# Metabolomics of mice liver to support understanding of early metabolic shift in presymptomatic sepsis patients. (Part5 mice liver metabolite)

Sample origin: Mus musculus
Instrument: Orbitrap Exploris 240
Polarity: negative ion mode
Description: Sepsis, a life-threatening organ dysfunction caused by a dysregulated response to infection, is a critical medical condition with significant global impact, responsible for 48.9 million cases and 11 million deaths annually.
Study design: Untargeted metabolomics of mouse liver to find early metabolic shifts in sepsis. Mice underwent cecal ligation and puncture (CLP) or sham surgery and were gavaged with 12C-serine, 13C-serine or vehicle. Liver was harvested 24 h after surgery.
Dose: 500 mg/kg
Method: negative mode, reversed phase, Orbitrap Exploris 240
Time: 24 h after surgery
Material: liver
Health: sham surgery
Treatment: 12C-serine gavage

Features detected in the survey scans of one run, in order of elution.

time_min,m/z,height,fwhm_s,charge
8.11,119.033,3.8e4,15,-
8.12,346.054,1.7e5,3,-
8.12,309.173,3.8e4,5,-
8.13,411.305,1.0e5,3,-
8.13,312.851,9.6e4,40,-
8.13,209.919,3.9e4,9,-
8.15,738.767,4.5e4,46,-
8.16,462.878,1.1e5,62,-
8.16,289.895,4.1e4,12,-
8.17,219.951,7.1e4,22,-
8.17,173.909,6.6e4,57,-
8.17,235.858,5.4e4,47,-
8.17,178.904,4.4e4,23,-
8.18,316.875,8.4e4,77,-
8.18,573.788,3.9e4,30,-
8.19,328.904,8.4e4,81,-
8.19,122.894,8.1e4,52,-
8.19,358.841,4.2e4,51,-
8.20,236.929,1.0e5,63,-
8.20,223.901,7.6e4,21,-
8.20,295.137,5.0e4,7,-
8.20,556.764,4.8e4,70,-
8.20,530.792,4.5e4,19,-
8.20,171.879,4.1e4,51,-
8.21,792.690,9.2e4,54,-
8.21,473.836,7.4e4,63,-
8.21,589.761,5.6e4,64,-
8.21,324.835,5.2e4,41,-
8.21,465.787,4.9e4,57,-
8.22,242.082,6.8e4,4,-
8.22,756.741,3.8e4,37,-
8.23,339.807,6.5e4,62,-
8.23,437.222,4.3e4,5,-
8.24,253.919,1.6e5,64,-
8.24,466.816,7.3e4,53,-
8.24,210.867,5.9e4,45,-
8.24,191.932,5.5e4,39,-
8.24,724.702,5.3e4,52,-
8.24,197.902,4.7e4,45,-
8.24,747.692,4.2e4,48,-
8.26,187.861,9.2e4,61,-
8.26,102.934,7.1e4,5,-
8.26,194.924,5.7e4,51,-
8.27,239.903,7.8e4,67,-
8.27,622.707,6.8e4,12,-
8.27,136.902,5.3e4,53,-
8.27,619.766,4.7e4,22,-
8.27,624.755,4.4e4,36,-
8.27,394.818,4.1e4,43,-
8.28,404.846,1.5e5,74,-
8.28,470.979,1.4e5,3,-
8.28,456.006,1.1e5,3,-
8.28,525.988,1.0e5,2,-
8.28,622.761,5.2e4,66,-
8.28,175.910,4.9e4,53,-
8.28,325.907,4.5e4,68,-
8.29,93.909,4.7e4,30,-
8.30,540.821,2.3e5,77,-
8.30,530.792,4.3e4,13,-
8.30,172.909,4.3e4,49,-
8.31,456.861,1.4e5,67,-
8.31,378.918,1.2e5,71,-
8.31,511.792,6.2e4,31,-
8.31,478.777,5.0e4,47,-
8.31,257.919,4.1e4,74,-
8.32,303.913,1.2e5,59,-
8.32,310.931,9.4e4,67,-
8.32,102.933,7.0e4,5,-
8.32,316.801,6.1e4,31,-
8.32,484.834,5.2e4,32,-
8.32,119.033,3.7e4,33,-
8.33,440.886,7.5e4,63,-
8.33,203.087,5.4e4,18,-
8.33,260.917,4.6e4,59,-
8.33,477.778,3.8e4,32,-
8.34,169.925,2.0e5,57,-
8.34,142.914,1.8e5,53,-
8.34,157.899,1.8e5,55,-
8.34,143.935,1.6e5,59,-
8.34,163.847,1.1e5,39,-
8.34,163.897,7.1e4,53,-
8.34,439.888,6.9e4,63,-
8.34,446.906,6.9e4,64,-
8.34,458.862,3.8e4,16,-
8.34,165.844,3.8e4,17,-
8.34,464.880,3.7e4,18,-
8.35,119.908,1.7e5,25,-
8.35,209.834,8.9e4,42,-
8.35,223.901,8.5e4,24,-
8.35,102.934,6.7e4,5,-
8.35,242.887,6.5e4,41,-
8.35,184.856,4.7e4,38,-
8.35,183.856,4.6e4,20,-
8.35,283.856,4.4e4,26,-
8.35,147.947,4.2e4,7,-
8.35,263.866,3.7e4,43,-
8.37,219.950,8.9e4,8,-
8.37,146.931,6.5e4,48,-
8.38,129.976,1.0e5,77,-
8.38,132.923,5.0e4,4,-
8.38,496.790,4.2e4,52,-
8.38,199.900,4.1e4,34,-
8.39,161.894,5.3e4,48,-
8.39,464.803,4.5e4,65,-
8.39,678.797,3.9e4,51,-
8.40,123.902,1.8e5,38,-
8.40,411.881,7.8e4,75,-
8.40,270.971,3.7e4,58,-
8.41,343.260,2.8e5,3,1
8.41,349.836,1.8e5,62,-
8.41,686.752,9.0e4,66,-
8.41,437.221,5.6e4,3,-
8.41,514.893,5.4e4,74,-
8.41,143.932,4.2e4,49,-
8.42,474.835,1.4e5,78,-
8.42,271.929,7.3e4,64,-
8.42,164.836,6.7e4,39,-
8.42,582.881,4.0e4,61,-
8.43,328.213,1.7e5,3,-
8.43,353.849,6.2e4,62,-
8.43,286.052,5.7e4,3,-
8.43,523.774,5.2e4,47,-
8.43,318.798,4.4e4,56,-
8.43,278.890,4.1e4,59,-
8.43,126.874,3.7e4,22,-
8.44,243.890,1.7e5,61,-
8.44,195.874,8.7e4,61,-
8.44,102.934,7.1e4,3,-
8.44,310.857,6.2e4,58,-
8.44,162.893,5.2e4,36,-
8.44,616.767,3.8e4,7,-
8.45,371.901,8.1e4,35,-
8.45,471.837,6.2e4,75,-
8.45,172.894,5.4e4,63,-
8.45,586.817,5.1e4,26,-
8.45,446.161,4.9e4,61,-
8.45,288.936,4.3e4,61,-
8.45,165.933,4.1e4,54,-
8.45,266.896,3.7e4,43,-
8.45,657.749,3.7e4,16,-
8.46,299.234,8.1e4,3,-
8.46,190.888,5.7e4,38,-
8.46,548.798,5.2e4,58,-
8.46,191.932,4.3e4,33,-
8.47,248.904,2.8e5,57,-
8.47,220.896,8.6e4,56,-
8.47,178.911,4.6e4,43,-
8.47,231.871,4.4e4,53,-
8.49,219.863,1.4e5,52,-
8.49,175.962,4.6e4,16,-
8.49,497.849,4.2e4,53,-
8.49,617.767,4.1e4,22,-
8.50,205.840,2.3e5,47,-
8.50,197.890,1.3e5,66,-
8.50,123.878,9.2e4,53,-
8.50,387.287,7.6e4,3,-
8.50,102.934,6.8e4,7,-
8.51,333.135,2.6e5,3,-
8.51,350.125,1.6e5,3,-
8.51,401.123,9.9e4,3,-
8.51,615.040,6.0e4,3,-
8.51,479.066,5.9e4,3,-
8.51,349.867,5.9e4,11,-
8.51,411.078,5.8e4,3,-
8.51,269.877,4.6e4,40,-
8.51,256.868,3.9e4,42,-
8.52,223.901,1.0e5,17,-
8.52,517.968,7.4e4,3,-
8.52,160.977,4.1e4,63,-
8.52,212.921,4.0e4,35,-
8.53,233.861,8.1e4,47,-
8.53,375.843,6.0e4,68,-
8.54,204.897,3.7e4,43,-
8.55,133.907,1.4e5,54,-
8.55,174.908,7.7e4,46,-
8.55,170.910,7.6e4,45,-
8.55,88.933,4.5e4,52,-
8.55,604.792,4.4e4,49,-
8.55,410.812,4.0e4,7,-
8.56,554.719,6.7e4,47,-
8.56,250.884,5.0e4,56,-
8.56,647.046,4.6e4,7,-
8.56,579.058,4.4e4,7,-
8.56,93.909,4.1e4,15,-
8.56,380.922,3.8e4,25,-
8.57,365.140,1.5e5,8,-
8.57,433.128,9.0e4,7,-
8.57,219.951,8.8e4,13,-
8.57,656.715,8.1e4,40,-
8.57,281.902,6.1e4,47,-
8.57,443.083,5.7e4,7,-
8.57,193.857,5.5e4,41,-
8.57,206.855,5.4e4,49,-
8.57,237.931,5.1e4,51,-
8.57,390.872,4.0e4,22,-
8.58,203.886,2.3e5,54,-
8.58,129.867,1.5e5,51,-
8.58,293.885,8.3e4,39,-
8.58,125.899,7.6e4,43,-
8.58,226.900,6.8e4,47,-
8.58,382.131,6.7e4,7,-
8.58,536.805,5.8e4,59,-
8.58,191.860,5.3e4,49,-
8.58,238.858,4.8e4,51,-
8.60,101.941,2.6e5,63,-
8.60,279.905,2.2e5,47,-
8.60,158.908,2.1e5,53,-
8.60,161.850,1.2e5,31,-
8.60,159.897,1.2e5,43,-
8.60,131.952,8.1e4,57,-
8.60,219.845,5.1e4,32,-
8.60,241.914,4.4e4,15,-
8.60,163.978,4.4e4,63,-
8.60,397.138,3.8e4,7,-
8.60,426.829,3.7e4,13,-
8.60,295.882,3.7e4,31,-
8.61,242.944,1.7e5,74,-
8.61,252.916,1.4e5,55,-
8.61,205.883,5.1e4,28,-
8.61,207.931,5.0e4,48,-
8.61,200.859,4.7e4,9,-
8.61,224.909,4.6e4,45,-
8.61,222.901,4.5e4,47,-
8.61,160.893,4.5e4,22,-
8.61,527.808,4.3e4,5,-
8.61,187.889,4.2e4,49,-
8.62,352.853,2.4e5,11,-
8.62,529.802,2.2e5,5,-
8.62,183.848,2.1e5,61,-
8.62,515.824,9.2e4,6,-
8.62,223.901,9.0e4,11,-
8.62,488.829,7.7e4,43,-
8.62,498.785,5.0e4,37,-
8.62,276.874,4.3e4,67,-
8.62,406.862,4.0e4,31,-
8.62,678.796,3.9e4,12,-
8.63,238.937,1.0e5,41,-
8.63,247.902,8.1e4,43,-
8.63,245.887,6.5e4,56,-
8.63,103.920,5.9e4,49,-
8.63,233.155,5.6e4,5,-
8.63,207.968,4.9e4,64,-
8.63,747.692,4.5e4,10,-
8.64,185.845,1.3e5,56,-
8.64,327.906,5.2e4,33,-
8.64,289.895,4.7e4,21,-
8.65,180.906,9.5e4,42,-
8.65,229.874,9.3e4,59,-
8.65,601.762,6.9e4,45,-
8.65,112.988,5.0e4,4,-
8.65,573.788,3.7e4,10,-
8.65,398.887,3.7e4,26,-
8.66,102.934,7.4e4,5,-
8.66,325.833,7.2e4,41,-
8.66,297.827,7.1e4,62,-
8.66,453.787,6.9e4,42,-
8.66,204.018,5.2e4,51,-
8.66,660.824,5.1e4,62,-
8.66,593.795,4.8e4,20,-
8.67,505.801,5.0e4,61,-
8.67,524.775,4.9e4,37,-
8.67,141.913,4.6e4,53,-
8.67,474.781,3.7e4,63,-
8.68,207.837,2.5e5,48,-
8.68,289.934,2.0e5,48,-
8.68,123.902,1.9e5,16,-
8.68,228.846,1.7e5,38,-
8.68,240.872,1.2e5,49,-
8.68,216.864,8.4e4,18,-
8.68,213.873,7.6e4,53,-
8.68,212.911,7.4e4,4,-
8.68,134.895,7.0e4,11,-
8.68,302.912,5.3e4,28,-
8.69,313.238,2.8e5,3,-
8.69,226.892,1.9e5,50,-
8.69,150.877,1.4e5,47,-
8.69,91.912,1.4e5,48,-
8.69,214.867,1.2e5,43,-
8.69,230.843,1.0e5,39,-
8.69,458.161,1.0e5,3,-
8.69,186.904,9.7e4,15,-
8.69,222.950,8.9e4,40,-
8.69,448.132,7.7e4,3,-
8.69,102.934,7.4e4,10,-
8.69,508.874,5.3e4,62,-
8.69,171.886,4.6e4,40,-
8.69,132.923,3.7e4,13,-
8.71,443.831,1.1e5,76,-
8.71,620.763,9.7e4,75,-
8.71,592.836,8.1e4,63,-
8.71,219.951,7.5e4,8,-
8.71,228.908,5.9e4,39,-
8.71,436.132,4.5e4,13,-
8.71,403.849,4.3e4,8,-
8.71,654.805,4.1e4,60,-
8.72,524.849,1.1e5,61,-
8.72,294.880,4.9e4,61,-
8.72,624.707,4.6e4,24,-
8.72,199.887,4.5e4,62,-
8.72,106.944,4.5e4,12,-
8.72,309.857,4.5e4,54,-
8.72,348.839,4.4e4,26,-
8.72,251.938,4.1e4,28,-
8.73,178.978,1.7e5,51,-
8.73,223.902,8.3e4,5,-
8.73,738.767,5.2e4,5,-
8.73,327.831,4.5e4,19,-
8.74,534.780,5.7e4,11,-
8.74,324.881,5.1e4,49,-
8.75,219.951,7.4e4,3,-
8.75,670.779,7.3e4,33,-
8.76,534.804,1.4e5,62,-
8.76,114.918,1.0e5,52,-
8.77,388.155,7.9e4,3,-
8.78,384.161,1.3e5,3,-
8.78,214.926,3.8e4,13,-
8.79,615.268,2.2e5,5,1
8.79,569.206,1.9e5,6,-
8.79,559.176,1.8e5,5,-
8.79,793.136,1.1e5,5,-
8.79,761.198,1.0e5,5,-
8.79,92.920,8.3e4,26,-
8.79,561.175,7.8e4,5,-
8.79,537.251,6.3e4,4,-
8.79,614.187,5.8e4,5,-
8.79,349.903,5.4e4,28,-
8.79,189.940,4.5e4,7,-
8.79,388.889,4.4e4,5,-
8.79,346.864,4.3e4,47,-
8.79,186.114,4.2e4,11,-
8.79,239.067,4.0e4,7,-
8.80,410.299,2.4e5,4,-
8.80,624.215,2.2e5,5,-
8.80,496.284,2.0e5,3,-
8.80,725.148,1.9e5,5,1
8.80,403.953,1.9e5,5,1
8.80,265.148,1.8e5,4,-
8.80,527.275,1.8e5,4,1
8.80,188.942,1.8e5,6,-
8.80,560.182,1.8e5,3,-
8.80,501.202,1.7e5,3,-
8.80,469.264,1.4e5,3,-
8.80,737.498,1.3e5,3,-
8.80,565.239,1.1e5,4,1
8.80,715.200,1.1e5,4,-
8.80,376.891,1.1e5,7,-
8.80,692.203,1.1e5,5,-
8.80,113.989,1.1e5,13,-
8.80,647.205,1.0e5,5,-
8.80,677.238,1.0e5,5,-
8.80,569.306,9.1e4,3,-
8.80,561.232,8.6e4,3,-
8.80,509.236,8.4e4,3,-
8.80,442.166,8.2e4,4,-
8.80,495.267,7.2e4,3,-
8.80,554.196,6.8e4,3,-
8.80,217.953,6.8e4,9,-
8.80,203.074,6.5e4,5,-
8.80,544.204,6.5e4,4,-
8.80,248.922,6.2e4,8,-
8.80,574.224,6.1e4,3,-
8.80,126.905,5.3e4,7,-
8.80,574.145,5.0e4,3,-
8.80,353.200,5.0e4,4,-
8.80,330.886,4.8e4,5,-
8.80,633.226,4.6e4,4,-
8.80,783.187,4.5e4,4,-
8.80,480.811,4.4e4,51,-
8.80,829.186,4.3e4,5,-
8.80,221.155,4.2e4,3,-
8.80,290.890,3.7e4,8,-
8.81,421.226,2.8e5,4,1
8.81,693.211,2.8e5,5,1
8.81,456.304,2.2e5,3,-
8.81,859.595,2.2e5,3,-
8.81,543.256,2.0e5,3,-
8.81,913.587,1.9e5,3,1
8.81,703.166,1.7e5,3,1
8.81,110.976,1.6e5,4,-
8.81,91.514,1.6e5,3,-
8.81,255.929,1.4e5,7,-
8.81,598.239,1.3e5,3,-
8.81,620.223,1.2e5,4,-
8.81,203.087,9.7e4,5,-
8.81,755.180,9.3e4,3,-
8.81,555.239,9.2e4,3,-
8.81,687.194,9.0e4,4,-
8.81,611.155,8.9e4,3,-
8.81,555.196,8.7e4,3,1
8.81,647.132,8.5e4,4,-
8.81,615.194,8.2e4,3,-
8.81,669.161,7.6e4,3,-
8.81,494.228,6.5e4,3,-
8.81,551.197,6.1e4,4,-
8.81,84.991,6.1e4,5,-
8.81,823.169,5.5e4,3,-
8.81,683.182,4.5e4,3,-
8.81,131.944,4.1e4,5,-
8.81,187.098,4.0e4,38,-
8.81,709.176,3.9e4,3,-
